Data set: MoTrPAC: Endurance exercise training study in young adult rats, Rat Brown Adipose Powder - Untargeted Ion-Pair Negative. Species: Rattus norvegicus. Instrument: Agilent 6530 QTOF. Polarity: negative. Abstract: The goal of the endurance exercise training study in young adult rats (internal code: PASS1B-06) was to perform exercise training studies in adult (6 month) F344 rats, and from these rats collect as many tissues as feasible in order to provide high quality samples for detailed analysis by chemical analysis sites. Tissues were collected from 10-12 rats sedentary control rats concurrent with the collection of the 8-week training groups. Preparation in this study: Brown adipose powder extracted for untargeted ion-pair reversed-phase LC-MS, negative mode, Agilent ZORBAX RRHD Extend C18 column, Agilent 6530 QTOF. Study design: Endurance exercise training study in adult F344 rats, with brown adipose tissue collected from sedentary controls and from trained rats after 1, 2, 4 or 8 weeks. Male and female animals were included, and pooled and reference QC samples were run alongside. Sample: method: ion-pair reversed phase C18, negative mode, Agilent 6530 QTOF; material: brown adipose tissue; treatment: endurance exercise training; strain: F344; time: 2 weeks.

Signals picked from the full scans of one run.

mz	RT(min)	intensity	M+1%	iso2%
450.919	0.23	3.0e3	-	-
478.977	0.25	2.3e3	-	-
368.923	0.30	2.7e3	-	-
558.963	0.33	3.5e3	-	-
119.036	0.35	4.0e3	-	-
494.934	0.43	2.6e3	-	-
452.914	0.45	2.9e3	-	-
347.012	0.55	2.5e3	-	-
458.968	0.55	2.3e3	-	-
638.971	0.56	2.9e3	-	-
692.917	0.58	2.2e3	-	-
452.918	0.61	2.4e3	-	-
604.974	0.61	2.2e3	-	-
622.965	0.71	2.6e3	26	-
492.946	0.88	2.5e3	-	-
616.934	0.95	2.5e3	-	-
99.926	0.96	2.2e3	-	-
504.000	1.00	2.8e3	-	-
898.985	1.03	8.8e3	-	-
982.994	1.03	5.7e3	-	-
678.967	1.03	3.4e3	-	-
1100.969	1.05	1.1e4	-	-
944.983	1.05	9.5e3	-	-
731.040	1.05	8.2e3	-	-
846.002	1.05	6.7e3	-	-
306.040	1.05	5.0e3	-	-
405.018	1.06	1.0e4	-	-
1148.926	1.08	4.8e3	-	-
925.891	1.10	5.6e3	-	-
1155.926	1.11	1.1e4	-	-
896.928	1.11	1.0e4	-	-
993.914	1.11	9.8e3	88	-
716.945	1.11	9.1e3	-	-
798.945	1.11	9.1e3	-	-
912.902	1.11	8.7e3	-	-
732.914	1.11	8.3e3	-	-
880.953	1.11	7.8e3	-	-
879.954	1.11	7.5e3	-	-
1059.946	1.11	7.0e3	69	-
978.935	1.11	7.0e3	-	-
943.986	1.11	6.8e3	-	-
451.947	1.11	5.6e3	-	-
158.002	1.11	4.6e3	-	-
1164.916	1.11	3.8e3	-	-
1106.943	1.15	7.4e3	-	-
1025.944	1.15	4.2e3	-	-
154.062	1.16	1.2e4	-	-
217.003	1.20	8.8e3	-	-
419.180	1.20	2.7e3	-	-
239.077	1.21	1.1e4	-	-
242.080	1.23	1.1e4	-	-
325.125	1.23	1.1e4	-	-
131.046	1.23	9.3e3	-	-
284.100	1.23	3.7e3	-	-
127.052	1.23	3.0e3	-	-
750.196	1.25	5.8e3	-	-
1000.224	1.25	5.7e3	-	-
919.256	1.25	5.2e3	-	-
875.210	1.25	5.1e3	-	-
1008.178	1.26	1.1e4	-	-
589.092	1.26	1.1e4	-	-
1187.632	1.26	1.1e4	44	-
1089.149	1.26	9.1e3	-	-
1186.633	1.26	9.0e3	-	-
714.106	1.26	7.4e3	-	-
1125.626	1.26	7.2e3	-	-
503.047	1.26	3.3e3	-	-
459.140	1.26	2.4e3	-	-
616.130	1.28	8.7e3	-	-
299.104	1.28	7.8e3	-	-
304.071	1.28	3.9e3	-	-
111.947	1.28	3.7e3	-	-
394.104	1.28	3.2e3	-	-
720.162	1.30	5.3e3	-	-
468.138	1.30	3.5e3	-	-
339.064	1.30	3.5e3	-	-
791.224	1.30	2.6e3	-	-
81.955	1.30	2.2e3	-	-
466.124	1.31	1.1e4	-	-
286.061	1.31	3.9e3	-	-
298.114	1.31	2.8e3	-	-
642.231	1.33	1.2e4	-	-
387.164	1.33	1.0e4	-	-
1161.456	1.33	8.4e3	-	-
310.126	1.33	7.6e3	-	-
708.223	1.33	6.0e3	-	-
131.082	1.33	4.5e3	-	-
291.046	1.33	3.6e3	-	-
669.205	1.33	2.6e3	-	-
664.214	1.33	2.2e3	-	-
785.409	1.35	1.1e4	-	-
174.089	1.35	9.2e3	-	-
327.125	1.35	7.9e3	-	-
118.052	1.35	6.6e3	-	-
714.278	1.35	6.5e3	-	-
396.122	1.35	6.0e3	-	-
334.082	1.35	4.9e3	-	-
426.131	1.35	4.5e3	-	-
277.060	1.35	4.3e3	-	-
166.030	1.35	4.3e3	-	-
472.180	1.35	3.3e3	-	-
189.089	1.35	3.1e3	-	-
345.099	1.35	2.5e3	-	-
283.114	1.36	6.0e3	-	-
556.211	1.36	5.4e3	-	-
411.096	1.36	4.7e3	-	-
430.149	1.36	3.5e3	-	-
157.037	1.36	2.9e3	-	-
409.150	1.36	2.3e3	-	-
98.007	1.38	7.6e3	-	-
271.105	1.38	5.4e3	-	-
114.056	1.38	3.5e3	-	-
169.007	1.38	3.0e3	-	-
347.113	1.38	2.9e3	-	-
313.128	1.40	8.6e3	-	-
484.197	1.40	5.5e3	-	-
542.217	1.40	5.5e3	-	-
303.131	1.40	2.6e3	-	-
437.075	1.40	2.4e3	-	-
552.168	1.41	5.4e3	-	-
307.074	1.41	5.0e3	-	-
269.123	1.41	4.7e3	-	-
333.121	1.41	3.0e3	-	-
214.181	1.41	2.9e3	-	-
510.119	1.41	2.9e3	-	-
293.063	1.41	2.9e3	-	-
637.215	1.41	2.8e3	38	-
416.142	1.41	2.5e3	-	-
425.147	1.41	2.5e3	-	-
287.009	1.41	2.5e3	-	-
368.157	1.41	2.2e3	-	-
299.138	1.43	9.7e3	-	-
59.015	1.43	7.2e3	-	-
281.031	1.43	6.3e3	-	-
406.149	1.43	6.2e3	22	51
464.098	1.43	6.0e3	-	-
359.157	1.43	4.7e3	-	-
129.020	1.43	4.7e3	-	-
142.999	1.43	4.3e3	-	-
412.120	1.43	3.6e3	-	-
103.040	1.43	3.2e3	-	-
417.131	1.43	2.9e3	-	-
281.126	1.43	2.7e3	-	-
211.001	1.43	2.7e3	-	-
448.094	1.43	2.6e3	-	-
260.149	1.43	2.4e3	-	-
506.143	1.43	2.4e3	-	-
279.073	1.45	1.2e4	21	-
173.009	1.45	9.6e3	-	-
198.075	1.45	7.8e3	-	-
349.092	1.45	6.1e3	25	41
121.089	1.45	6.0e3	-	-
112.988	1.45	5.3e3	-	-
418.137	1.45	4.2e3	28	-
243.065	1.45	3.8e3	-	-
611.145	1.45	3.7e3	29	-
388.176	1.45	3.4e3	-	-
313.010	1.45	2.9e3	-	-
111.009	1.45	2.6e3	-	-
430.090	1.45	2.5e3	-	-
436.058	1.45	2.3e3	-	-
486.081	1.45	2.3e3	-	-
274.061	1.46	7.3e3	-	-
296.135	1.46	5.4e3	-	-
292.033	1.46	5.0e3	-	-
413.124	1.46	4.3e3	29	-
343.162	1.46	3.9e3	-	-
494.120	1.46	3.3e3	-	-
361.077	1.46	3.2e3	-	-
346.056	1.46	3.1e3	-	-
431.095	1.46	2.8e3	-	-
488.152	1.46	2.8e3	-	-
225.100	1.46	2.4e3	-	-
99.009	1.48	5.2e3	-	-
355.059	1.48	3.5e3	-	-
434.103	1.48	2.4e3	-	-
331.119	1.50	5.3e3	22	-
356.065	1.50	4.6e3	-	-
232.013	1.50	2.6e3	-	-
377.041	1.51	2.2e3	-	-
314.028	1.55	4.2e3	-	-
168.043	1.56	6.6e3	-	-
239.115	1.56	5.2e3	-	-
647.164	1.56	2.5e3	-	-
486.078	1.60	2.6e3	-	-
768.116	1.60	2.2e3	-	-
222.014	1.61	4.9e3	-	-
605.117	1.61	3.1e3	-	-
318.986	1.61	2.7e3	-	-
627.097	1.61	2.7e3	-	-
643.066	1.61	2.6e3	-	-
320.075	1.61	2.2e3	-	-
303.013	1.63	8.9e3	19	-
460.002	1.63	3.3e3	-	-
378.999	1.63	3.1e3	-	-
255.953	1.63	2.8e3	-	-
298.002	1.63	2.4e3	-	-
466.013	1.63	2.4e3	-	-
444.032	1.65	4.8e3	-	-
401.986	1.65	2.9e3	34	-
